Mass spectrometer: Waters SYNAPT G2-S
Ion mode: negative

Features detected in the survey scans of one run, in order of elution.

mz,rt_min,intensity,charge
516.326,8.77,5.4e2,-
295.228,8.79,3.9e3,1
395.154,8.79,1.5e3,-
956.462,8.79,9.2e2,1
413.158,8.79,2.9e2,-
299.259,8.83,3.9e3,-
373.202,8.83,2.5e3,1
580.363,8.85,2.4e3,-
791.388,8.85,8.4e2,-
264.160,8.85,4.0e2,-
531.069,8.85,2.9e2,-
462.300,8.87,1.6e3,-
500.730,8.87,6.5e2,-
794.396,8.89,4.3e2,-
552.368,8.90,3.7e3,-
415.249,8.90,3.7e3,-
492.347,8.90,1.9e3,-
415.173,8.90,6.3e2,-
297.243,8.92,1.4e3,-
500.228,8.92,7.0e2,-
717.364,8.92,7.0e2,1
415.177,8.92,5.3e2,-
367.247,8.92,5.2e2,-
595.291,8.94,2.9e3,1
571.290,8.94,1.7e3,1
249.150,8.94,8.0e2,-
399.185,8.94,6.7e2,-
171.946,8.94,3.4e2,-
265.149,8.94,3.2e2,-
102.956,8.94,2.9e2,-
269.211,8.95,7.5e2,-
433.235,8.97,8.3e2,-
377.197,8.97,4.7e2,-
388.220,8.97,3.2e2,-
385.119,9.00,5.1e2,-
550.348,9.00,4.8e2,-
359.116,9.00,3.7e2,-
369.145,9.02,2.0e3,1
610.373,9.02,1.7e3,1
325.110,9.02,1.1e3,1
297.243,9.03,2.3e3,1
359.186,9.03,1.2e3,1
387.216,9.03,4.9e2,-
370.147,9.03,4.3e2,-
603.323,9.03,3.2e2,-
385.124,9.07,4.4e2,-
356.163,9.09,3.3e2,-
295.228,9.10,5.4e2,-
351.128,9.12,4.7e3,1
429.264,9.12,2.7e3,-
269.211,9.12,5.0e2,-
309.144,9.12,4.2e2,-
121.030,9.12,3.4e2,-
452.203,9.12,3.1e2,-
193.087,9.12,3.1e2,-
313.111,9.14,1.4e3,1
397.169,9.14,9.2e2,-
325.183,9.14,3.3e2,-
446.180,9.14,3.2e2,-
745.395,9.15,9.2e2,-
293.136,9.15,5.3e2,-
265.109,9.15,4.3e2,-
429.191,9.15,4.1e2,1
799.442,9.18,6.9e2,-
451.202,9.20,1.6e3,1
480.310,9.20,7.2e2,-
271.229,9.20,7.0e2,-
283.264,9.22,3.8e2,-
746.398,9.22,3.6e2,-
429.288,9.23,4.0e2,-
385.203,9.25,2.3e3,-
791.391,9.27,3.2e2,-
178.051,9.29,4.2e2,-
415.227,9.29,3.9e2,-
498.933,9.29,3.5e2,-
339.127,9.30,2.8e3,1
118.924,9.32,6.2e2,-
413.234,9.32,4.8e2,-
377.273,9.34,4.3e2,1
597.300,9.34,4.2e2,-
187.096,9.34,2.9e2,-
265.151,9.37,4.0e2,-
377.276,9.37,3.2e2,-
327.254,9.38,5.6e2,-
385.195,9.38,5.5e2,-
429.266,9.42,5.2e3,1
351.219,9.42,5.0e3,1
325.133,9.42,2.2e3,-
571.291,9.42,8.6e2,-
419.207,9.42,4.6e2,-
481.427,9.42,3.6e2,-
299.259,9.43,1.3e3,-
427.181,9.43,1.2e3,1
409.236,9.47,5.4e2,-
351.149,9.49,2.1e3,-
321.206,9.49,1.1e3,-
381.138,9.49,9.1e2,-
297.244,9.49,8.3e2,-
409.240,9.50,3.6e2,-
383.191,9.52,2.3e3,-
822.568,9.52,3.8e2,-
265.156,9.52,3.6e2,-
491.360,9.52,3.2e2,-
355.158,9.55,4.2e3,-
429.175,9.55,5.6e2,-
352.153,9.55,3.6e2,-
793.408,9.57,3.9e2,-
529.067,9.58,4.0e3,-
285.117,9.58,1.2e3,1
551.250,9.58,8.9e2,1
187.097,9.58,4.0e2,-
241.218,9.58,3.6e2,-
365.234,9.60,2.1e3,1
407.153,9.60,1.5e3,-
483.274,9.60,1.2e3,1
283.111,9.60,7.4e2,-
435.206,9.60,7.0e2,1
263.060,9.60,6.9e2,-
153.019,9.60,5.2e2,-
251.131,9.60,4.5e2,-
348.191,9.60,4.4e2,-
303.162,9.60,4.3e2,-
333.172,9.60,4.2e2,-
263.132,9.60,3.1e2,-
415.250,9.62,2.3e3,-
367.265,9.62,1.3e3,-
772.531,9.62,5.5e2,1
551.049,9.63,1.3e3,-
188.986,9.63,5.8e2,-
353.034,9.63,3.9e2,-
530.071,9.65,1.2e3,-
353.164,9.65,3.7e2,-
567.023,9.67,6.7e2,-
348.999,9.67,4.2e2,-
413.270,9.69,3.3e3,-
339.149,9.69,1.3e3,-
597.308,9.69,3.7e2,-
193.087,9.69,3.6e2,-
435.247,9.69,3.6e2,-
369.140,9.69,2.9e2,-
369.174,9.70,9.4e2,1
405.173,9.70,6.9e2,-
457.318,9.70,5.6e2,-
531.077,9.70,3.0e2,-
453.268,9.73,2.9e2,-
248.961,9.75,3.7e2,-
573.029,9.75,3.5e2,-
438.958,9.75,3.0e2,-
327.128,9.77,1.2e3,-
552.052,9.77,3.8e2,-
365.165,9.77,3.5e2,-
267.233,9.77,2.9e2,-
429.264,9.78,3.7e2,-
409.236,9.80,3.5e2,-
437.222,9.82,4.8e2,-
121.029,9.82,4.0e2,-
431.193,9.85,1.2e3,1
144.923,9.85,6.8e2,-
861.589,9.85,5.2e2,-
531.069,9.85,4.7e2,-
596.291,9.85,3.4e2,1
354.174,9.85,3.0e2,-
433.237,9.87,1.9e3,-
194.906,9.87,7.8e2,-
357.159,9.87,5.0e2,-
383.190,9.89,3.7e3,1
485.353,9.89,4.1e2,-
860.585,9.91,1.0e3,-
309.102,9.93,6.8e2,-
657.343,9.95,1.0e3,-
114.934,9.95,3.3e2,-
255.233,9.97,5.0e3,1
353.164,9.97,4.0e3,1
383.153,9.97,1.6e3,-
385.165,9.97,1.1e3,-
299.260,9.97,7.5e2,-
695.323,9.98,1.4e3,1
323.221,9.98,9.8e2,-
248.105,9.98,4.1e2,-
251.130,9.98,3.6e2,-
658.345,10.00,3.8e2,-
116.928,10.02,5.2e3,-
721.340,10.02,1.2e3,-
409.169,10.02,1.1e3,-
785.340,10.02,8.3e2,-
499.364,10.02,7.5e2,-
531.075,10.02,2.9e2,-
379.180,10.03,3.9e3,1
134.894,10.03,2.1e3,-
349.237,10.03,1.5e3,-
410.173,10.03,5.5e2,-
434.241,10.03,5.4e2,1
136.891,10.05,7.3e2,-
117.928,10.07,6.7e2,-
354.145,10.07,5.3e2,-
367.157,10.07,4.2e2,-
407.190,10.10,1.6e3,-
216.854,10.10,1.5e3,-
433.190,10.11,4.0e2,-
273.077,10.11,3.3e2,-
342.145,10.11,3.0e2,-
200.859,10.13,1.3e3,-
341.143,10.13,7.4e2,-
135.971,10.13,7.0e2,-
199.851,10.13,5.1e2,-
217.854,10.13,4.4e2,-
238.836,10.15,5.2e2,-
379.158,10.15,4.2e2,-
256.847,10.15,3.8e2,-
218.986,10.15,3.6e2,-
271.065,10.15,3.3e2,-
434.240,10.17,3.2e2,-
222.841,10.18,5.0e2,-
495.315,10.18,4.4e2,-
437.222,10.22,3.6e2,-
655.443,10.22,2.9e2,-
128.928,10.23,4.1e2,-
100.933,10.25,1.1e3,-
201.859,10.25,3.2e2,-
354.141,10.25,2.9e2,-
921.550,10.28,3.9e2,-
936.513,10.28,3.9e2,-
826.556,10.30,5.2e2,-
685.371,10.30,3.5e2,1
367.180,10.30,3.4e2,-
331.192,10.31,4.7e3,1
776.563,10.31,2.2e3,1
863.603,10.31,1.9e3,-
908.516,10.31,8.3e2,1
685.382,10.31,3.6e2,1
803.578,10.31,3.6e2,-
416.168,10.31,3.4e2,-
972.559,10.31,2.9e2,-
904.572,10.33,1.2e3,1
936.509,10.33,8.0e2,-
930.587,10.33,3.5e2,-
920.543,10.35,6.4e2,-
395.190,10.35,5.8e2,-
669.460,10.35,5.2e2,-
802.581,10.35,4.3e2,-
283.137,10.35,3.2e2,-
1004.506,10.35,3.0e2,1
864.609,10.37,6.7e2,-
213.976,10.37,3.9e2,-
827.560,10.37,3.0e2,-
862.599,10.38,2.9e3,-
365.074,10.40,8.6e2,-
333.136,10.42,1.3e3,1
1056.729,10.42,2.9e2,-
405.067,10.43,4.6e2,1
421.040,10.43,2.9e2,-
802.571,10.48,2.9e2,-
839.600,10.48,2.9e2,-
218.985,10.48,2.9e2,-
118.926,10.50,4.7e2,-
937.512,10.50,4.0e2,-
382.178,10.50,3.8e2,-
530.069,10.51,5.4e2,-
385.194,10.55,3.5e2,-
864.611,10.57,3.7e2,-
184.098,10.58,3.3e2,-
321.041,10.58,3.0e2,-
369.303,10.62,4.8e2,-
905.579,10.62,4.0e2,-
937.509,10.62,3.3e2,-
144.923,10.65,8.9e2,-
599.323,10.65,4.3e2,-
339.198,10.66,3.4e2,-
531.069,10.66,3.2e2,-
283.264,10.68,3.0e3,-
381.195,10.68,3.0e3,1
411.185,10.68,1.2e3,-
351.252,10.68,7.8e2,-
936.501,10.68,3.0e2,-
409.311,10.70,3.7e3,1
409.205,10.70,2.0e3,1
862.604,10.70,6.7e2,-
365.142,10.70,4.9e2,-
453.396,10.70,3.1e2,-
365.140,10.75,5.3e2,-
409.100,10.75,3.4e2,-
397.079,10.75,3.3e2,-
279.163,10.77,4.5e3,1
377.160,10.77,5.9e2,-
862.585,10.77,3.9e2,-
321.174,10.85,1.7e3,-
383.316,10.86,3.4e2,-
180.973,10.86,3.2e2,-
483.277,10.88,2.9e2,-
354.143,10.90,3.7e2,-
322.177,10.91,4.7e2,-
299.096,10.91,2.8e2,-
421.188,10.93,4.4e2,1
467.285,11.03,9.8e2,-
468.288,11.03,5.2e2,-
213.975,11.05,3.1e2,-
521.152,11.06,3.9e2,-
489.215,11.08,9.4e2,1
323.190,11.10,1.7e3,1
313.166,11.10,1.2e3,1
397.205,11.10,6.8e2,-
442.258,11.10,5.2e2,-
476.280,11.10,3.8e2,-
776.569,11.10,3.2e2,-
168.989,11.10,3.0e2,-
393.106,11.11,4.2e2,-
399.224,11.11,3.2e2,-
361.168,11.13,1.3e3,1
379.157,11.13,1.1e3,-
178.051,11.13,5.8e2,-
411.096,11.13,4.8e2,-
378.157,11.13,3.5e2,-
441.253,11.17,2.9e3,-
573.333,11.17,4.7e2,-
183.012,11.17,4.5e2,-
485.280,11.19,1.6e3,1
920.601,11.19,6.1e2,1
574.335,11.19,3.3e2,-
342.145,11.19,2.9e2,-
529.306,11.21,8.8e2,1
218.986,11.23,3.0e2,-
380.160,11.26,3.3e2,-
236.960,11.26,3.0e2,-
200.994,11.28,4.1e2,-
367.217,11.31,1.1e3,1
802.563,11.33,3.1e2,-
357.162,11.35,3.8e2,-
904.603,11.38,7.4e2,-
422.987,11.39,4.6e2,-
776.499,11.39,3.7e2,1
667.516,11.43,4.2e2,-
213.975,11.45,3.8e2,-
411.244,11.46,6.7e2,-
405.193,11.46,3.6e2,-
397.333,11.48,9.6e2,-
497.260,11.48,4.6e2,-
183.011,11.48,3.1e2,-
184.097,11.50,3.4e2,-
244.976,11.51,3.7e2,-
571.293,11.51,3.1e2,-
307.195,11.53,1.5e3,1
354.146,11.53,4.1e2,-
393.172,11.56,8.7e2,1
455.269,11.56,3.5e2,-
326.188,11.58,2.9e3,-
327.181,11.59,7.4e2,-
411.221,11.61,2.1e3,1
552.051,11.61,2.9e2,-
367.158,11.65,3.8e2,-
362.236,11.66,4.8e2,-
357.160,11.68,3.3e2,-
255.231,11.70,3.7e2,-
381.232,11.76,3.2e3,1
382.177,11.76,3.4e2,-
174.000,11.83,4.3e2,-
411.347,11.83,3.9e2,-
200.995,11.83,3.2e2,-
397.226,11.85,4.7e2,-
349.206,11.88,4.7e2,-
102.956,11.90,3.7e2,-
316.946,11.93,4.0e2,-
193.087,11.94,4.4e2,-
425.257,11.96,1.3e3,1
481.300,11.96,5.3e2,1
837.596,11.96,3.7e2,-
279.164,11.98,4.3e2,-
255.234,11.98,3.5e2,-
351.223,11.99,4.4e2,-
321.211,12.01,2.5e3,1
271.064,12.01,3.4e2,-
423.983,12.01,3.0e2,-
391.226,12.03,7.9e2,-
353.202,12.05,7.0e2,-
351.219,12.05,3.3e2,-
335.226,12.06,3.4e2,-
812.583,12.06,3.2e2,-
332.924,12.06,2.9e2,-
206.986,12.11,3.0e2,-
469.284,12.13,8.2e2,1
322.046,12.14,3.7e2,-
407.185,12.16,3.0e2,-
395.248,12.18,3.5e2,-
513.310,12.18,3.3e2,-
233.973,12.18,3.2e2,-
339.200,12.21,4.6e3,-
407.189,12.21,3.8e2,-
118.924,12.21,3.2e2,-
214.477,12.21,3.1e2,-
353.143,12.23,1.2e3,-
836.574,12.23,4.9e2,-
255.233,12.23,2.9e2,-
340.204,12.26,1.1e3,-
770.516,12.31,6.6e2,-
178.051,12.31,4.9e2,-
357.161,12.31,4.0e2,-
294.183,12.31,3.7e2,-
922.615,12.33,4.6e2,-
354.148,12.36,3.3e2,-
771.521,12.38,4.3e2,1
481.300,12.41,4.8e2,-
